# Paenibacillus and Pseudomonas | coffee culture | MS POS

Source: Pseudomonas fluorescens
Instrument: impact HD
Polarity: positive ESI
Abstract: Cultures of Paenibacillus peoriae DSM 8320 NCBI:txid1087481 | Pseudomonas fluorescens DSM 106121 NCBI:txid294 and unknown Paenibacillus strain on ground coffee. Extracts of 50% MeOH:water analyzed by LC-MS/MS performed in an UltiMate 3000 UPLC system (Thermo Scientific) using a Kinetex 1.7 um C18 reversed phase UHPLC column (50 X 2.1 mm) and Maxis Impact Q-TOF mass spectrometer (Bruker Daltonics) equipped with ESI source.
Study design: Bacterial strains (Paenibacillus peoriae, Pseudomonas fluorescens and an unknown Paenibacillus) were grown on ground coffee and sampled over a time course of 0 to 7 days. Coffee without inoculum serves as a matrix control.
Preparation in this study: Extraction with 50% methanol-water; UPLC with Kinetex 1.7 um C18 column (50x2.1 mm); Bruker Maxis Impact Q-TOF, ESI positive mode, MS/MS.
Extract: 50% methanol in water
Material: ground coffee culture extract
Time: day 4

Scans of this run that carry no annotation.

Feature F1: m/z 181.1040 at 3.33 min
83.013:18.6
105.027:3.9
109.012:4.3
109.035:4.0
110.006:5.4
111.014:100.0
112.018:5.6
123.014:6.3
125.031:12.5
135.054:7.1
137.035:35.4
138.041:12.4
139.048:3.9
151.053:8.0
152.062:23.1
165.058:5.1
166.080:7.3
181.105:16.6

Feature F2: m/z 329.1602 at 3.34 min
80.984:36.7
136.041:40.6
137.023:84.3
160.043:42.7
163.007:47.6
172.044:35.7
188.045:62.2
216.078:57.0
244.077:43.9
268.076:37.6
270.059:100.0
270.090:43.9
282.096:38.0
284.113:50.5
310.093:37.4
327.123:58.0
327.155:55.2
329.158:83.3

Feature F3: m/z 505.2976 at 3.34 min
70.014:12.9
86.050:15.6
96.001:10.7
152.073:35.3
158.085:23.0
180.073:24.2
195.060:13.5
233.142:11.5
235.123:50.3
236.123:8.5
245.067:7.6
253.171:14.1
366.264:11.7
406.227:16.3
502.184:13.2
502.222:13.3
503.208:18.6
505.300:100.0

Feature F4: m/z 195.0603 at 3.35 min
68.993:1.3
83.012:5.9
108.998:4.3
110.030:20.5
111.012:1.4
123.003:12.0
138.030:100.0
139.033:5.9
195.060:30.3

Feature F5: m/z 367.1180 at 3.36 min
80.986:4.1
108.002:2.8
116.993:6.1
135.007:14.3
144.993:14.9
146.026:7.4
163.007:100.0
164.011:13.0
188.043:13.1
189.048:3.3
190.058:2.5
205.069:3.5
254.097:2.7
263.098:2.7
308.113:3.8
350.125:3.9
365.142:7.1
365.174:6.6

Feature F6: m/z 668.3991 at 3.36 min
86.050:57.5
163.006:13.2
199.152:10.3
227.153:10.3
284.106:11.7
312.104:58.7
313.106:9.8
397.200:81.5
398.204:19.3
425.195:100.0
426.197:22.9
510.288:7.8
538.285:37.7
539.288:11.1
665.287:12.7
665.341:14.3
666.258:19.8
666.320:17.7

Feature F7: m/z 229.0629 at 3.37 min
164.038:15.4
164.075:77.0
165.039:15.5
168.025:20.4
170.063:13.0
172.044:14.8
183.051:95.2
185.048:16.0
186.041:13.7
186.063:28.4
187.066:19.1
211.052:29.6
212.061:12.9
213.056:19.3
214.039:100.0
227.059:28.5
227.095:15.3
229.064:55.0

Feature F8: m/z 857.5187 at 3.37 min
86.049:2.2
110.030:2.3
163.008:7.6
177.024:2.3
318.133:2.4
319.129:2.1
329.166:2.0
613.333:2.3
726.414:2.0
744.426:3.8
840.384:1.9
854.320:5.1
854.389:6.2
854.459:5.4
855.352:8.6
855.425:8.4
855.506:4.6
857.520:100.0

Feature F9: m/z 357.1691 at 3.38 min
80.985:21.4
86.049:52.0
95.999:53.2
120.042:60.6
137.023:44.7
146.025:56.1
151.041:27.6
161.032:22.9
166.054:22.3
175.055:22.7
228.077:21.9
310.089:20.2
338.126:25.0
340.139:26.1
355.118:29.8
355.155:58.5
355.193:24.2
357.169:100.0

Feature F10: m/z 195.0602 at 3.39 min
68.993:1.0
83.013:6.5
96.995:1.0
108.998:3.8
110.030:22.0
111.013:1.2
111.031:1.3
123.004:10.8
138.030:100.0
139.033:6.6
195.061:31.8

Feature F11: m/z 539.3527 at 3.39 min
86.049:100.0
87.053:6.4
131.081:3.8
155.048:5.8
183.048:5.7
195.059:2.5
199.154:14.2
200.157:2.8
227.152:7.9
268.147:19.8
269.150:3.4
296.144:45.3
297.147:8.4
381.241:36.7
382.241:7.7
409.236:40.6
410.238:9.5
537.251:3.7

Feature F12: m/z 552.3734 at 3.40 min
70.014:10.0
86.050:9.9
110.029:13.1
150.057:7.9
182.088:10.9
183.120:36.7
184.124:5.4
211.119:55.0
212.122:6.7
227.091:8.9
229.132:100.0
230.136:11.7
297.143:3.8
324.214:9.3
549.228:4.8
550.208:5.5
550.247:7.0
552.374:10.3

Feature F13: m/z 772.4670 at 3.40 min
86.049:5.9
110.030:4.1
120.040:3.6
159.060:3.8
163.007:5.3
183.119:4.3
190.067:4.5
318.131:4.0
329.159:4.3
403.222:6.5
431.219:3.6
513.204:6.2
613.369:4.5
659.376:6.6
769.360:7.9
770.329:12.0
770.484:10.9
772.466:100.0

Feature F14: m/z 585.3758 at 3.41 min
86.050:17.6
110.030:11.6
120.041:32.6
183.120:72.4
211.119:83.5
217.110:33.6
228.147:100.0
229.150:13.4
245.108:74.2
340.189:13.5
358.202:48.2
375.227:14.8
455.259:18.5
582.230:18.6
582.273:15.4
583.238:26.7
583.295:20.0
585.376:33.3

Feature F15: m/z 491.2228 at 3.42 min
86.050:5.5
120.042:5.9
145.067:5.6
147.010:51.3
158.085:10.2
161.027:6.4
213.067:5.5
219.126:14.5
249.108:7.1
267.119:11.1
293.137:21.4
311.149:28.0
312.153:5.7
329.161:100.0
330.164:22.8
488.199:6.1
489.201:9.5
489.234:7.4

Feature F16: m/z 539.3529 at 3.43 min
86.050:100.0
120.041:9.6
136.041:5.9
183.049:7.2
195.061:13.5
199.154:8.2
227.153:6.5
268.146:17.5
296.144:46.7
381.240:29.2
382.243:5.9
409.236:32.2
410.238:6.2
536.191:10.1
536.230:10.8
537.192:12.6
537.219:11.3
537.257:10.5

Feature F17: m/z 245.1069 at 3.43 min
122.046:7.8
135.055:22.1
160.043:9.4
174.061:8.5
176.042:10.4
187.059:9.4
190.059:7.1
200.044:6.5
201.073:6.8
202.058:8.0
213.078:13.1
215.058:13.5
228.076:8.0
229.074:100.0
230.082:39.7
243.046:7.8
243.090:7.5
245.107:62.8

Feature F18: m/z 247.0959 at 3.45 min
121.037:19.4
135.055:31.3
137.027:14.6
145.042:14.7
160.045:21.9
175.057:14.0
176.042:22.4
187.059:15.4
188.044:16.8
201.077:32.0
202.062:25.2
204.076:20.0
215.059:36.3
228.079:21.0
229.073:100.0
230.082:75.0
231.086:18.1
245.108:94.8

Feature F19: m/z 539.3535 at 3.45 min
86.050:100.0
87.053:8.0
140.107:5.6
163.006:6.0
183.120:5.6
195.061:14.8
199.153:9.7
227.151:6.1
268.148:15.0
296.143:42.4
297.147:12.2
381.239:33.3
382.242:7.6
409.236:29.6
410.242:8.1
536.231:13.3
536.308:6.9
537.236:13.5

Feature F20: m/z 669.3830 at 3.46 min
86.050:87.7
120.042:13.6
163.008:18.3
199.153:18.1
227.153:14.4
245.166:24.9
284.109:18.8
312.104:53.6
313.105:12.8
397.198:100.0
398.203:18.8
425.197:99.7
426.202:22.0
538.285:28.8
666.276:21.2
666.331:16.8
667.318:23.1
667.374:16.4

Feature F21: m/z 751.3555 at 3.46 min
86.050:2.0
110.027:1.7
120.041:2.2
184.079:2.4
194.094:1.7
211.120:3.1
247.096:2.7
248.100:1.7
251.119:2.1
316.170:1.8
341.133:1.7
422.150:1.7
449.155:2.0
748.311:5.0
748.377:5.5
749.341:6.7
749.438:3.5
751.358:100.0

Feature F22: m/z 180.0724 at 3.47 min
94.020:10.4
109.009:7.4
111.013:12.0
117.016:7.4
118.026:8.3
122.021:11.6
133.015:41.7
134.023:10.8
135.054:7.9
136.037:9.0
146.025:24.0
147.033:100.0
148.036:11.4
150.056:8.4
152.060:11.0
160.043:13.0
162.060:57.3
180.073:16.9

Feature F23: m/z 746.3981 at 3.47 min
85.017:18.3
86.049:15.1
120.042:17.6
127.001:16.3
136.039:12.9
145.015:18.6
163.008:13.9
195.062:14.5
211.073:15.7
229.085:16.2
244.076:13.2
247.097:100.0
257.129:22.7
420.202:11.1
743.348:29.4
744.275:30.8
744.337:37.2
744.416:28.4

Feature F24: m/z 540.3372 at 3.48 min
86.049:100.0
87.053:6.8
132.064:5.1
155.048:8.0
170.125:3.0
183.048:8.6
199.153:14.9
227.153:7.3
245.165:34.4
246.167:5.7
268.146:15.1
269.150:2.9
296.144:29.1
297.147:4.0
381.239:13.4
382.244:3.3
409.236:11.0
538.219:2.8

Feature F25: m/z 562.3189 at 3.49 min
110.030:2.2
120.041:2.3
163.008:2.3
195.059:2.6
207.086:1.9
290.129:1.8
317.144:2.2
318.128:3.8
336.140:18.1
337.144:2.5
403.224:5.8
431.217:3.6
449.231:56.8
450.233:13.9
451.237:2.1
559.214:2.4
560.220:4.1
562.321:100.0

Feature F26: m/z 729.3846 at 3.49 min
70.014:6.2
86.049:15.6
110.031:4.9
120.041:34.9
136.040:4.9
245.092:100.0
246.096:14.0
247.098:6.0
272.141:6.2
314.192:5.5
372.181:16.6
373.181:4.7
484.307:6.6
726.316:9.2
726.345:10.0
726.394:8.3
727.308:10.4
727.386:10.2

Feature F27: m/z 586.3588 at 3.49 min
70.014:12.9
86.049:12.4
120.041:25.2
183.121:39.7
211.119:49.1
217.109:40.8
229.131:100.0
230.136:11.3
245.107:63.2
246.110:9.1
358.201:33.7
359.205:8.3
376.213:11.3
583.254:8.5
584.219:9.8
584.262:9.8
584.304:8.9
586.359:23.6

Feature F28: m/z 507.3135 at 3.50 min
86.050:23.7
120.042:9.5
137.025:12.3
156.143:13.2
158.085:44.4
195.060:22.0
221.107:11.2
233.143:18.4
235.122:100.0
236.124:19.0
263.121:14.6
394.224:28.6
504.198:20.9
504.247:14.7
505.199:29.9
505.224:29.5
505.334:33.5
507.314:67.8

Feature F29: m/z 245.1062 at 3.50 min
121.037:11.9
122.043:9.3
135.056:31.3
160.043:11.4
174.063:15.5
176.040:9.0
187.060:17.2
200.081:10.2
201.058:7.6
201.077:10.9
202.060:14.0
213.077:17.5
215.058:31.9
228.075:7.7
229.075:100.0
230.081:62.5
243.092:11.3
245.107:78.9

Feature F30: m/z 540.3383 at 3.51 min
86.049:100.0
87.053:6.4
155.048:6.8
170.124:4.4
183.048:7.9
195.058:5.0
199.155:17.7
227.151:6.6
245.165:17.8
268.146:15.4
296.145:28.9
297.146:5.0
381.241:15.5
382.243:3.7
409.236:13.1
410.240:4.0
537.198:4.3
538.238:7.8
